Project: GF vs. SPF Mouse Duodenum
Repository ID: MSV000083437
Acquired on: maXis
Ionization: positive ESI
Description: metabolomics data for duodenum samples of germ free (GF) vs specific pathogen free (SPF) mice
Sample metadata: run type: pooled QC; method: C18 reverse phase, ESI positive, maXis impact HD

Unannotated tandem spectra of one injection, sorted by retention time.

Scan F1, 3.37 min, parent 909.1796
157.0192 = 175
279.0910 = 348
301.0734 = 487
302.0759 = 320
323.0589 = 402
389.0385 = 265
390.9650 = 186
560.9886 = 186
595.1113 = 162
597.1134 = 173
613.1270 = 1000
614.1390 = 523
615.1255 = 281
631.0922 = 338
631.1393 = 348
632.1223 = 258
633.0793 = 196
829.0452 = 193

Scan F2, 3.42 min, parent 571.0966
226.0249 = 77
293.0129 = 151
293.0558 = 42
301.0714 = 1000
302.0746 = 228

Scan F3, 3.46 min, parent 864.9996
360.9678 = 61
456.9704 = 48
457.9784 = 42
463.9644 = 65
481.9710 = 42
592.9733 = 89
594.9010 = 42
594.9742 = 1000
595.0462 = 47
595.9780 = 304
596.9710 = 203
597.9786 = 45
611.9762 = 51
612.9860 = 271
613.9876 = 134
614.1376 = 41
614.9828 = 52

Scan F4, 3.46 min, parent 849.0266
147.0763 = 122
271.0301 = 444
272.0316 = 120
274.1150 = 122
301.0702 = 233
308.9848 = 1000
309.9933 = 188
310.9872 = 163
344.9884 = 220
443.9871 = 118
452.9874 = 111
579.0072 = 203
585.0204 = 127
587.1447 = 106
597.0048 = 245
599.0003 = 181
615.0246 = 127
619.0118 = 134

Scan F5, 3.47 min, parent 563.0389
108.0443 = 87
116.0308 = 45
156.0113 = 251
199.9584 = 51
271.0311 = 167
272.0388 = 43
293.0135 = 1000
294.0154 = 164
295.0116 = 85
308.9758 = 45
312.0303 = 63
326.9901 = 50
327.9962 = 44
345.0038 = 93
346.9981 = 42
363.0089 = 105
364.0140 = 42
365.0110 = 98

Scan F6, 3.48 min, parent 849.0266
156.0094 = 245
264.2206 = 173
271.0297 = 680
293.0125 = 339
304.9554 = 150
308.9889 = 1000
309.2157 = 134
309.9837 = 134
310.9851 = 425
314.9961 = 245
463.0037 = 143
564.9084 = 125
579.0088 = 311
583.0309 = 141
585.0099 = 141
597.0150 = 834
598.0248 = 214
599.0033 = 200

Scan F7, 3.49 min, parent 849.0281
235.9581 = 118
271.0302 = 517
272.0323 = 88
293.0145 = 207
295.0129 = 77
308.9887 = 1000
309.9903 = 125
310.9844 = 124
314.9933 = 115
315.0313 = 82
315.9917 = 88
565.0076 = 81
576.2328 = 93
579.0001 = 251
580.0103 = 143
594.9688 = 80
597.0184 = 240
618.9972 = 87

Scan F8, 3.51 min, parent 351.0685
62.0184 = 56
80.0494 = 48
92.0504 = 57
131.0598 = 48
156.0147 = 67
172.0869 = 131
173.0935 = 1000
174.0963 = 53
186.1053 = 59
187.1112 = 59
199.0256 = 53
205.0855 = 149
218.9948 = 57
253.9977 = 70
276.8734 = 56
314.9961 = 56
326.2039 = 62
351.0665 = 121

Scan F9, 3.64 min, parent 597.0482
49.9608 = 91
93.0370 = 96
116.0294 = 105
118.0206 = 91
148.0498 = 117
184.0077 = 342
186.0056 = 91
270.8241 = 94
298.9901 = 91
299.0289 = 1000
300.0336 = 97
301.1388 = 91
326.9621 = 97
328.9925 = 89
383.9188 = 88
394.0295 = 97
447.4161 = 105
503.9790 = 96

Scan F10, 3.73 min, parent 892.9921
156.0102 = 177
285.0204 = 1000
287.0164 = 470
310.0098 = 112
322.9725 = 128
328.9882 = 204
377.0016 = 113
468.4920 = 121
482.9847 = 219
484.9790 = 230
608.9800 = 160
624.9899 = 639
625.1625 = 107
625.9920 = 165
626.9889 = 374
627.9901 = 254
631.1160 = 109
646.9910 = 145

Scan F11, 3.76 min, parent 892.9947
285.0216 = 1000
287.0191 = 194
288.0118 = 121
308.9962 = 147
463.1943 = 138
478.4760 = 124
606.9828 = 392
607.9774 = 195
608.9818 = 333
609.9735 = 212
611.0053 = 220
611.9723 = 123
612.9985 = 184
624.9963 = 535
626.0085 = 244
626.9998 = 516
627.9869 = 117
628.9802 = 154

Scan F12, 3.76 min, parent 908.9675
106.0506 = 78
106.0710 = 68
140.0174 = 146
184.0709 = 87
285.0208 = 101
286.0174 = 67
307.0021 = 99
549.9182 = 69
621.9460 = 74
622.9504 = 862
623.9520 = 293
624.9504 = 1000
625.9546 = 226
626.9457 = 193
628.9358 = 72
640.9734 = 142
641.9593 = 75
642.9621 = 139

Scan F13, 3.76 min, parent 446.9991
132.0019 = 151
156.0129 = 539
285.0207 = 1000
287.0153 = 411
312.9933 = 320
313.9969 = 300
315.0669 = 166
323.0273 = 179
325.9781 = 149
340.9761 = 333
342.9732 = 416
358.9877 = 889
359.9851 = 239
360.9793 = 232
377.0017 = 297
377.9970 = 300
378.9964 = 484
402.0126 = 154

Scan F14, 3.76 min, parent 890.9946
156.0071 = 221
285.0216 = 1000
286.0238 = 283
287.0167 = 443
306.9996 = 177
360.9821 = 149
408.4793 = 127
473.9807 = 130
482.9913 = 156
483.9791 = 197
484.5054 = 202
606.9825 = 135
607.9965 = 155
608.9722 = 199
624.9849 = 838
626.9852 = 592
628.9933 = 176
634.9923 = 148

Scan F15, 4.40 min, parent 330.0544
92.0520 = 833
93.8805 = 389
108.0474 = 762
127.0464 = 603
156.0101 = 659
156.0753 = 1000
157.0192 = 484
187.0255 = 476
196.9821 = 460
202.0303 = 587
210.2064 = 397
218.0306 = 508
229.1044 = 492
240.0027 = 508
247.1090 = 437
260.0473 = 389
311.0802 = 707
312.0847 = 405

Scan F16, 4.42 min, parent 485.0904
156.0099 = 130
156.0726 = 175
178.1258 = 63
218.0210 = 76
245.0994 = 83
273.9142 = 61
282.2375 = 64
311.0784 = 1000
312.0881 = 156
313.0827 = 61
324.0674 = 66
330.0545 = 251
331.0433 = 94
349.0316 = 106
367.0377 = 115
385.0511 = 457
386.0508 = 171
403.0706 = 71

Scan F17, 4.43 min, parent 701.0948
311.0807 = 46
333.0627 = 505
333.1298 = 43
334.0653 = 91
335.0684 = 46
353.0175 = 43
355.0438 = 1000
356.0414 = 200
357.0392 = 78
659.1052 = 62

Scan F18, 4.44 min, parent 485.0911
156.0138 = 148
156.0767 = 134
204.1583 = 87
218.0230 = 81
245.1048 = 251
245.3044 = 90
311.0813 = 1000
312.0856 = 168
313.0756 = 93
330.0513 = 117
334.0707 = 95
349.0287 = 112
367.0374 = 252
369.0487 = 99
385.0495 = 269
386.0516 = 124
403.0417 = 82
415.0341 = 91

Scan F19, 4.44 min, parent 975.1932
311.0809 = 51
333.0615 = 106
334.0672 = 41
355.0451 = 1000
356.0479 = 191
357.0399 = 83
665.1143 = 48

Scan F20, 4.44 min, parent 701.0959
129.8321 = 53
156.0783 = 57
184.0341 = 59
259.1530 = 49
311.0932 = 51
313.0731 = 79
333.0616 = 399
334.1179 = 62
335.0630 = 99
355.0444 = 1000
356.0477 = 154
357.0403 = 126
367.0387 = 55
388.0117 = 56
513.0728 = 53
659.1064 = 59
660.1154 = 63
681.1016 = 55

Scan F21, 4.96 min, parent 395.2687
91.0573 = 109
117.0679 = 104
118.0858 = 1000
119.0875 = 95
146.8642 = 83
173.0519 = 109
213.0840 = 111
218.1189 = 95
226.1086 = 104
231.9447 = 100
242.9002 = 93
252.0403 = 96
256.8951 = 82
274.8691 = 93
278.1927 = 146
279.1901 = 95
280.9199 = 100
281.0632 = 87

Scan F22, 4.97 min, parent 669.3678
174.8925 = 82
212.9940 = 84
216.0570 = 101
228.9301 = 112
233.1354 = 133
234.1280 = 144
278.1858 = 1000
279.1902 = 246
288.0512 = 100
331.7960 = 77
331.9770 = 94
336.1407 = 93
353.1034 = 85
357.9648 = 84
418.9629 = 82
436.8367 = 93
449.3982 = 85
506.9503 = 80

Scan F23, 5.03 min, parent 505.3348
133.0245 = 115
151.0051 = 140
184.9976 = 188
228.0015 = 106
243.1138 = 108
248.9852 = 117
257.0033 = 124
293.0319 = 191
295.8630 = 106
298.9655 = 138
324.8908 = 175
326.8177 = 110
348.1378 = 131
352.9089 = 129
360.7644 = 122
384.9353 = 131
491.9217 = 115
505.3324 = 1000

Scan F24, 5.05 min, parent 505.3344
97.9905 = 95
129.0539 = 92
152.8870 = 79
153.0394 = 105
158.0097 = 124
228.0467 = 70
249.1013 = 103
276.9823 = 83
296.0239 = 78
338.9199 = 75
359.2634 = 70
375.0045 = 94
376.9124 = 109
387.9836 = 78
403.8636 = 75
415.1630 = 84
487.7512 = 84
505.3339 = 1000

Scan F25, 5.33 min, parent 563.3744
87.0970 = 149
161.0856 = 160
236.0650 = 111
237.1107 = 149
296.0992 = 138
302.8518 = 108
302.9556 = 140
372.2073 = 133
379.0612 = 122
397.9214 = 115
402.8137 = 133
471.9365 = 111
476.1737 = 126
487.0316 = 108
488.7791 = 142
540.2235 = 122
545.2528 = 115
563.3747 = 1000

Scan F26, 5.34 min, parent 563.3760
176.9754 = 103
191.0405 = 82
237.1351 = 87
276.1592 = 120
297.1502 = 161
343.9004 = 136
359.9759 = 95
388.9082 = 85
389.1866 = 107
401.0721 = 118
419.2396 = 109
431.9313 = 85
440.2210 = 134
463.0440 = 118
477.1676 = 87
482.9908 = 83
488.9637 = 85
563.3755 = 1000

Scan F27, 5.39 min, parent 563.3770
107.9649 = 107
142.9495 = 144
192.0750 = 107
199.0438 = 125
237.0311 = 101
244.9244 = 115
262.9619 = 125
268.9591 = 115
310.9659 = 113
337.1949 = 130
370.1853 = 111
397.9532 = 113
399.9182 = 97
406.8213 = 113
449.1118 = 97
503.2558 = 103
559.2717 = 101
563.3739 = 1000

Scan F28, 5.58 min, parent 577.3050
100.9465 = 81
117.0765 = 77
213.9758 = 85
233.1327 = 224
234.1444 = 116
272.1766 = 77
278.1901 = 1000
279.1962 = 226
313.0832 = 110
322.1079 = 204
323.1042 = 107
336.8774 = 78
354.8688 = 83
411.3163 = 72
449.2213 = 94
465.3012 = 94
494.3147 = 84
535.0752 = 83

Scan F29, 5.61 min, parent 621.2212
115.0351 = 71
164.9205 = 44
168.9476 = 56
187.0830 = 58
187.8669 = 50
282.1143 = 50
321.7245 = 44
322.1043 = 1000
322.1432 = 75
323.1080 = 179
324.1127 = 44
424.9986 = 50
471.3284 = 41
477.9804 = 42
481.0711 = 43
503.0779 = 42
504.9969 = 42
518.2065 = 50

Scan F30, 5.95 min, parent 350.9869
132.9422 = 87
173.0520 = 72
182.8843 = 86
184.1117 = 108
212.1077 = 93
213.1248 = 76
238.9664 = 92
268.0963 = 1000
268.1449 = 73
269.1027 = 93
269.1321 = 89
281.0701 = 91
288.0852 = 80
298.0730 = 186
305.0771 = 86
316.0845 = 272
328.0974 = 114
334.0941 = 317
